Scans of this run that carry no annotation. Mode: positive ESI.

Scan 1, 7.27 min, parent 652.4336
(184.078 4), (245.077 24), (246.077 2), (319.217 3), (319.258 4), (320.268 3),
(321.241 16), (322.245 3), (333.239 100), (334.242 23), (335.242 5), (337.228 5),
(341.173 19), (342.173 5), (345.241 11), (355.186 14), (356.196 4), (420.213 3),
(448.245 65), (449.250 20), (450.253 4), (652.429 24)

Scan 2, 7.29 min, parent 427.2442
(95.090 6), (105.078 11), (107.088 6), (127.116 7), (149.133 7), (159.115 13),
(161.136 9), (163.122 6), (167.106 13), (169.100 6), (171.010 12), (171.122 9),
(173.136 6), (177.062 12), (183.115 8), (184.068 9), (185.137 12), (186.134 10),
(189.016 47), (189.160 12), (197.136 11), (199.148 9), (201.171 6), (215.191 8),
(222.120 10), (227.185 6), (255.203 6), (301.072 8), (301.141 100), (302.140 18),
(315.107 12), (385.237 8), (387.243 7), (425.216 11), (425.275 11), (427.239 53)

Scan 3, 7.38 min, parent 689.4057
(171.008 4), (184.076 12), (189.015 5), (245.078 100), (246.083 9), (247.082 3),
(259.087 3), (273.106 3), (285.096 3), (333.238 22), (334.249 4), (335.248 16),
(336.263 3), (341.170 46), (342.169 11), (345.239 3), (347.256 4), (349.269 3),
(355.186 48), (356.192 9), (357.203 47), (358.197 8), (359.214 3), (359.259 4),
(361.258 3), (365.274 3), (369.206 18), (371.244 5), (379.280 23), (380.280 5),
(381.201 10), (381.294 7), (686.445 3), (687.391 3), (687.485 4), (689.400 3)

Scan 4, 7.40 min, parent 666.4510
(184.078 2), (245.080 14), (256.262 5), (301.148 2), (333.238 20), (334.238 4),
(335.248 7), (341.168 5), (347.253 5), (355.190 4), (357.204 7), (369.191 3),
(381.201 4), (434.232 2), (460.243 2), (462.264 100), (463.264 33), (464.271 7),
(666.450 37)

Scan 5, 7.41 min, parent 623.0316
(125.992 5), (245.074 7), (287.947 6), (289.945 9), (290.925 7), (309.955 5),
(329.956 5), (331.954 14), (333.942 6), (341.174 8), (349.967 5), (351.958 7),
(352.941 4), (353.961 4), (355.191 8), (357.200 12), (371.974 5), (373.967 5),
(393.973 19), (413.974 21), (415.974 16), (455.984 21), (457.945 5), (457.980 6),
(475.996 25), (477.920 5), (477.992 35), (478.981 5), (540.008 100), (541.008 11),
(558.018 40), (559.026 5), (620.442 4), (621.360 4), (621.393 4), (623.034 86)

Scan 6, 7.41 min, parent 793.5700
(119.088 5), (184.076 69), (185.077 14), (189.016 25), (245.082 6), (285.073 9),
(285.110 41), (371.220 6), (379.281 18), (380.283 6), (381.205 59), (381.293 31),
(382.173 6), (382.206 13), (382.302 12), (407.244 6), (413.233 6), (427.240 6),
(433.155 29), (434.163 10), (434.255 5), (435.258 6), (435.307 9), (437.192 7),
(437.309 6), (453.277 6), (453.328 8), (455.280 6), (457.278 5), (465.288 6),
(465.321 7), (479.291 7), (481.327 5), (790.497 6), (791.561 6), (793.568 100)

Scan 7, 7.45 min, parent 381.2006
(171.006 2), (189.016 100), (190.019 7), (285.107 36), (286.112 6), (381.199 15)

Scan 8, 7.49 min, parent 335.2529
(109.107 7), (111.121 3), (121.011 6), (121.037 6), (138.070 3), (145.101 3),
(147.084 3), (147.113 4), (149.026 100), (149.120 5), (150.028 14), (155.075 3),
(161.132 4), (167.034 4), (168.033 3), (170.109 3), (179.042 3), (189.133 4),
(189.164 4), (197.126 3), (205.194 4), (221.077 3), (224.020 3), (235.101 4),
(236.107 4), (236.917 3), (292.128 3), (332.230 3), (333.234 10), (333.281 3),
(335.249 30)

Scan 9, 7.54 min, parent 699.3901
(170.995 3), (184.042 4), (184.076 29), (189.017 50), (190.021 6), (245.080 37),
(246.081 5), (285.108 51), (286.110 11), (333.255 3), (335.255 18), (336.253 4),
(341.172 48), (342.173 9), (347.255 4), (348.252 3), (349.270 10), (351.263 4),
(355.186 3), (357.201 3), (365.266 3), (367.285 4), (369.182 4), (371.215 9),
(372.228 4), (379.288 4), (381.202 100), (382.165 5), (382.208 24), (383.199 4),
(385.252 3), (407.266 3), (697.407 3), (697.440 3), (697.529 3), (699.392 3)

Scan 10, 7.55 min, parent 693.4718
(184.075 9), (189.018 51), (190.021 4), (245.078 15), (246.082 4), (285.109 49),
(286.105 9), (333.235 19), (333.272 16), (334.283 4), (335.253 79), (336.260 17),
(337.252 4), (341.166 12), (347.248 16), (348.253 8), (349.268 17), (351.257 7),
(359.257 4), (362.208 4), (367.275 10), (376.292 5), (379.280 6), (381.203 100),
(382.212 20), (383.206 4), (383.223 5), (407.254 4), (415.271 4), (488.272 5),
(690.415 5), (690.451 4), (691.361 6), (691.418 8), (691.467 8), (691.554 4)

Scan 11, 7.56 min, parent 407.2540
(111.075 4), (123.118 8), (129.021 4), (135.106 6), (143.077 4), (146.037 21),
(148.126 4), (149.027 7), (150.060 5), (164.084 5), (165.011 9), (178.091 6),
(184.071 4), (186.067 100), (187.031 6), (187.073 97), (187.154 4), (188.077 17),
(195.064 4), (203.080 5), (203.188 4), (210.116 6), (243.178 5), (257.094 4),
(260.104 4), (265.268 7), (283.262 4), (339.214 8), (349.228 4), (364.267 4),
(365.221 4), (405.155 4), (405.228 6), (405.268 12), (405.300 11), (407.257 46)

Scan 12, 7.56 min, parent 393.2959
(95.071 1), (107.087 1), (109.105 3), (115.054 1), (119.091 2), (135.093 2),
(142.077 2), (145.093 1), (156.152 1), (158.110 1), (159.117 2), (161.124 1),
(170.085 2), (171.116 3), (173.096 2), (176.077 1), (186.148 1), (187.148 1),
(188.074 1), (189.049 1), (191.161 1), (193.053 2), (193.150 2), (225.117 1),
(239.162 1), (240.082 2), (253.203 2), (266.188 2), (333.299 2), (347.251 2),
(348.189 1), (348.285 2), (351.268 2), (391.283 5), (391.322 4), (393.294 100)

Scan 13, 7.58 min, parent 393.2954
(95.091 1), (104.078 1), (105.076 1), (107.093 1), (147.119 1), (161.138 1),
(181.102 1), (209.143 1), (237.137 1), (245.074 1), (252.002 1), (257.231 1),
(307.139 1), (326.293 1), (327.222 1), (347.230 1), (347.264 1), (351.229 1),
(351.265 1), (391.250 2), (391.288 1), (391.316 1), (393.295 100)

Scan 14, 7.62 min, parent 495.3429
(111.124 3), (119.091 4), (129.072 3), (135.083 4), (137.133 2), (141.133 3),
(143.087 3), (151.082 3), (159.107 3), (178.090 5), (184.072 3), (187.115 2),
(192.119 2), (212.205 3), (219.063 3), (220.083 2), (230.242 3), (243.149 3),
(252.196 2), (275.161 46), (276.159 10), (277.128 3), (283.166 3), (309.280 4),
(326.264 2), (341.045 3), (419.189 2), (453.335 3), (453.383 3), (457.327 3),
(475.326 3), (492.311 3), (493.212 3), (493.328 30), (493.460 3), (495.341 100)

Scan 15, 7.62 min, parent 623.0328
(184.073 7), (245.079 4), (269.943 4), (287.943 6), (288.929 4), (289.941 7),
(290.922 6), (291.939 4), (309.952 4), (311.941 4), (331.957 12), (333.944 4),
(341.172 9), (349.966 4), (351.962 11), (391.977 4), (393.966 26), (394.968 4),
(413.979 10), (414.954 4), (414.975 4), (415.969 17), (416.959 4), (418.260 4),
(455.987 16), (457.979 8), (475.987 16), (476.993 4), (477.988 41), (478.995 5),
(540.005 100), (541.009 13), (558.017 29), (620.469 5), (621.432 6), (623.033 92)

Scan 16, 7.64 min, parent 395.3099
(98.115 2), (109.106 2), (145.110 4), (147.124 2), (159.122 2), (161.129 3),
(171.112 3), (179.058 2), (184.077 3), (189.018 96), (190.019 8), (193.052 2),
(199.157 2), (215.098 2), (216.075 2), (246.084 2), (251.171 4), (253.128 2),
(254.205 3), (281.979 2), (285.106 23), (286.117 8), (299.115 7), (327.231 2),
(393.205 2), (393.248 9), (393.292 53), (395.310 100)

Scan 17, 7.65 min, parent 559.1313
(145.088 5), (147.120 7), (149.135 4), (159.121 8), (178.075 5), (184.074 5),
(187.152 6), (201.160 4), (204.100 7), (214.162 4), (223.049 4), (223.158 6),
(252.182 5), (255.206 7), (267.087 5), (267.121 6), (277.110 5), (299.067 4),
(358.052 5), (379.282 8), (379.316 5), (410.240 6), (475.331 6), (502.301 5),
(504.312 22), (556.346 7), (556.402 8), (557.218 6), (557.304 6), (557.349 12),
(557.394 14), (557.509 7), (559.131 100)

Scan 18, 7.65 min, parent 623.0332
(184.074 8), (245.079 9), (274.931 6), (287.949 6), (288.931 4), (289.940 8),
(291.934 7), (292.927 4), (301.136 4), (329.959 5), (331.951 11), (341.171 13),
(351.958 13), (352.942 4), (353.959 5), (373.971 4), (393.910 4), (393.965 23),
(395.967 5), (413.977 16), (415.931 4), (415.972 10), (455.983 18), (457.981 6),
(475.984 23), (477.987 42), (478.959 4), (478.987 5), (494.006 4), (540.006 88),
(541.012 16), (558.015 25), (620.417 4), (621.387 5), (621.432 4), (623.031 100)

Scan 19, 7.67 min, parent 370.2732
(109.105 1), (144.085 1), (149.025 16), (163.155 1), (167.037 2), (187.063 2),
(188.072 13), (189.074 1), (200.068 1), (370.271 100)

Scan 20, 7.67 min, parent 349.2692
(97.068 6), (106.072 6), (149.026 54), (149.138 17), (150.030 11), (161.104 6),
(163.152 10), (164.149 6), (165.118 6), (189.077 7), (203.026 6), (278.085 6),
(317.235 6), (347.212 8), (347.257 14), (347.303 12), (347.352 7), (349.268 100)

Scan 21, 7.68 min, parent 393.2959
(171.010 2), (189.017 100), (190.021 5), (285.108 25), (286.115 2), (299.121 6),
(391.306 2), (393.293 8)

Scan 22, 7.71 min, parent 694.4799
(184.068 3), (189.020 4), (284.293 4), (285.302 2), (341.171 3), (349.271 3),
(361.278 2), (377.273 3), (383.219 2), (395.214 3), (407.250 4), (408.255 5),
(409.254 5), (410.238 2), (411.273 4), (413.210 3), (413.292 4), (414.278 2),
(462.269 3), (490.156 2), (490.291 100), (491.298 29), (492.294 5), (691.455 3),
(691.505 2), (692.475 3), (694.485 40)

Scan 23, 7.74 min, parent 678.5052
(171.007 4), (189.017 56), (190.019 5), (285.108 39), (286.113 7), (299.123 22),
(300.131 4), (306.282 2), (392.315 2), (393.301 4), (395.216 100), (395.306 2),
(396.220 24), (396.287 4), (397.226 5), (397.284 2), (398.264 5)

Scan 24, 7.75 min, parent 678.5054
(171.001 4), (184.080 4), (189.017 63), (190.021 7), (285.108 42), (286.113 6),
(299.125 20), (300.125 3), (306.266 3), (349.271 3), (361.274 3), (392.312 2),
(393.292 4), (394.301 2), (395.217 100), (395.313 3), (396.215 20), (396.291 8),
(397.224 8), (397.275 3), (398.256 4), (476.282 2), (675.467 2), (676.528 2),
(678.498 3)

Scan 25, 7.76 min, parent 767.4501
(184.076 7), (189.016 42), (190.022 4), (245.072 4), (285.109 30), (286.115 9),
(299.125 17), (303.111 3), (330.278 4), (341.177 3), (385.233 11), (391.261 3),
(392.318 4), (393.295 14), (394.281 5), (395.135 5), (395.216 100), (395.306 11),
(396.218 27), (396.283 6), (397.211 5), (397.241 6), (397.285 4), (403.313 6),
(404.315 3), (405.243 5), (407.248 11), (407.300 3), (409.248 3), (451.256 3),
(481.296 4), (481.322 5), (482.333 3), (485.318 4), (764.520 3), (765.506 4)

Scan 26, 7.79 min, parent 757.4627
(171.012 4), (184.075 54), (189.017 41), (190.023 4), (245.082 3), (285.109 37),
(286.109 8), (287.126 10), (299.123 14), (301.139 5), (303.122 3), (363.281 4),
(381.195 3), (383.219 4), (385.231 91), (386.235 26), (387.242 5), (392.262 3),
(392.319 4), (393.204 3), (393.225 3), (393.296 29), (394.299 8), (395.215 100),
(395.309 14), (396.222 28), (396.301 4), (397.230 18), (397.312 3), (398.247 5),
(399.235 4), (399.283 2), (447.346 3), (471.223 2), (754.516 3), (755.472 2)

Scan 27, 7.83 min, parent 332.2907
(119.087 7), (147.122 6), (149.027 69), (153.063 7), (156.090 5), (163.063 6),
(173.102 5), (188.140 5), (195.090 6), (240.139 6), (290.097 5), (332.288 100)

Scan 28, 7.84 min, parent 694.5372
(287.126 5), (332.291 15), (333.291 4), (385.233 100), (386.237 25), (387.238 3),
(490.292 5)

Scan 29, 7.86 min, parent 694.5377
(287.125 2), (332.292 17), (333.236 3), (333.289 3), (385.111 2), (385.234 100),
(386.237 22), (387.250 3), (490.299 10), (491.298 3)

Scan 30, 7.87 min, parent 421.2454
(109.103 5), (131.047 5), (145.107 9), (157.103 6), (159.110 10), (161.138 5),
(162.139 5), (173.134 5), (177.156 5), (178.071 6), (185.128 5), (196.999 100),
(198.003 5), (201.168 6), (213.051 5), (215.012 7), (216.075 5), (217.087 6),
(227.106 6), (227.180 7), (233.097 5), (243.057 5), (309.123 18), (315.246 6),
(330.196 5), (364.267 8), (369.235 5), (379.264 8), (381.237 5), (383.231 5),
(405.324 5), (419.304 27)

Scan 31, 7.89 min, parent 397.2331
(95.095 7), (109.104 11), (115.059 8), (121.092 15), (123.113 9), (143.088 9),
(145.099 7), (159.102 7), (161.129 15), (171.001 12), (173.101 11), (174.991 8),
(175.019 33), (184.146 10), (186.052 10), (188.072 9), (189.015 54), (190.022 18),
(199.154 11), (200.067 19), (227.172 14), (242.118 8), (245.087 13), (245.154 8),
(285.113 23), (287.117 15), (299.040 7), (299.127 13), (312.153 9), (322.299 8),
(379.318 9), (395.205 8), (395.254 9), (395.295 16), (395.327 17), (397.231 100)

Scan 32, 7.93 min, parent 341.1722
(95.090 4), (97.074 2), (109.100 4), (111.066 2), (111.114 2), (123.119 2),
(135.117 3), (137.051 2), (149.125 2), (159.121 2), (163.145 2), (187.107 3),
(188.069 15), (189.040 3), (189.079 6), (216.107 4), (223.083 2), (227.173 2),
(240.191 2), (245.073 16), (270.225 2), (298.231 2), (298.317 4), (314.210 100),
(315.216 17), (339.253 3), (341.172 9)

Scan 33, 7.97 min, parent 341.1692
(95.076 5), (95.091 13), (97.095 3), (107.090 2), (109.103 3), (123.119 3),
(131.089 5), (135.104 3), (135.126 3), (151.093 3), (181.100 3), (184.066 3),
(188.072 18), (193.208 2), (195.845 3), (199.120 5), (200.021 3), (201.123 3),
(204.142 3), (216.110 3), (219.162 3), (223.148 2), (225.157 2), (237.222 3),
(240.132 3), (243.121 3), (245.074 22), (246.076 7), (247.078 3), (272.107 3),
(312.279 3), (314.110 3), (314.210 100), (315.216 28)

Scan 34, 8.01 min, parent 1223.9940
(423.321 100), (424.324 31), (425.327 5), (441.330 35), (442.336 11), (464.344 7),
(465.351 2), (823.656 3), (824.653 2)

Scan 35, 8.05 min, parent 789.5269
(184.074 7), (287.124 4), (301.141 6), (399.247 100), (400.251 26), (401.256 5),
(411.248 16), (412.253 4), (413.263 95), (414.267 26), (415.270 5)

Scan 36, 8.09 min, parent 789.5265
(184.075 6), (287.125 2), (301.139 4), (399.247 91), (400.252 22), (401.259 4),
(411.246 8), (412.256 2), (413.263 100), (414.268 26), (415.271 4)

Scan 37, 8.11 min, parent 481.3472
(95.092 5), (107.072 6), (109.104 4), (122.096 4), (128.067 3), (130.079 4),
(135.118 5), (145.105 3), (155.057 3), (157.106 7), (166.096 3), (184.073 6),
(211.142 4), (223.131 5), (245.087 4), (253.162 4), (275.097 4), (277.145 5),
(280.132 6), (299.093 3), (313.236 3), (348.123 3), (383.342 7), (384.335 4),
(413.251 16), (414.267 6), (425.302 3), (438.304 5), (439.314 4), (441.335 5),
(478.330 9), (479.221 6), (479.270 14), (479.335 38), (479.444 4), (481.347 100)

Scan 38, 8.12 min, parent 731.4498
(171.008 4), (184.078 27), (185.080 2), (245.010 3), (245.078 59), (246.081 14),
(287.120 3), (299.209 2), (302.118 3), (319.147 3), (337.080 3), (341.077 3),
(341.170 100), (342.125 3), (342.177 22), (361.299 3), (374.302 2), (379.258 2),
(389.287 2), (399.244 6), (400.250 4), (411.257 7), (412.254 3), (413.142 2),
(413.263 93), (414.265 31), (415.259 3), (416.295 3), (420.285 3), (454.275 3),
(532.335 8), (728.480 3), (729.456 5), (729.506 4), (729.548 4), (731.440 4)

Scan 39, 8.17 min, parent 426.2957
(107.074 7), (119.098 6), (121.102 8), (123.116 6), (141.125 7), (147.085 8),
(148.112 6), (149.128 6), (169.104 7), (172.086 6), (177.163 7), (183.114 8),
(187.145 8), (188.164 9), (189.150 7), (189.166 7), (196.121 8), (198.144 7),
(203.179 6), (204.167 6), (215.181 8), (221.100 6), (231.181 10), (244.085 6),
(253.237 6), (259.220 6), (283.241 6), (365.324 9), (366.307 12), (389.298 8),
(391.291 7), (408.288 6), (423.334 6), (424.281 7), (424.315 9), (426.293 100)

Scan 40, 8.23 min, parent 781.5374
(189.017 4), (301.141 13), (302.143 2), (391.259 2), (393.294 6), (413.263 100),
(414.268 26), (415.268 4)

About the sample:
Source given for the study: animalia
Mass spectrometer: maXis
Preparation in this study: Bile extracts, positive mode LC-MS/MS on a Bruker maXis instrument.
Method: positive mode LC-MS/MS, maXis
Material: bile
Data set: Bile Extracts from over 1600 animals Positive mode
